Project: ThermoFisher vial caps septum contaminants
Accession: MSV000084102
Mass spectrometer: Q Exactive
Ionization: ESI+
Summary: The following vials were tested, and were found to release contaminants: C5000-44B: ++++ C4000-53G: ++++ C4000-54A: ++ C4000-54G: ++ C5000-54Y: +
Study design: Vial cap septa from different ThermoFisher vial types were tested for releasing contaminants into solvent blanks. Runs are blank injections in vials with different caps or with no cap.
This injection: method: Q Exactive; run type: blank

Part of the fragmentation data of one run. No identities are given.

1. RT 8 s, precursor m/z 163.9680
pk 58.9984 19
pk 77.0087 20
pk 78.9523 44
pk 82.0140 102
pk 96.9630 12
pk 100.0245 999
pk 113.9640 30
pk 118.0351 310
pk 119.9788 51
pk 120.1021 21
pk 122.9418 19
pk 122.9616 12
pk 123.0405 50
pk 140.9522 31
pk 140.9911 16
pk 141.0515 22
pk 146.0197 42
pk 158.9633 48

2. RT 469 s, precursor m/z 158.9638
pk 67.0528 52
pk 90.9715 131
pk 90.9768 999
pk 135.9826 85
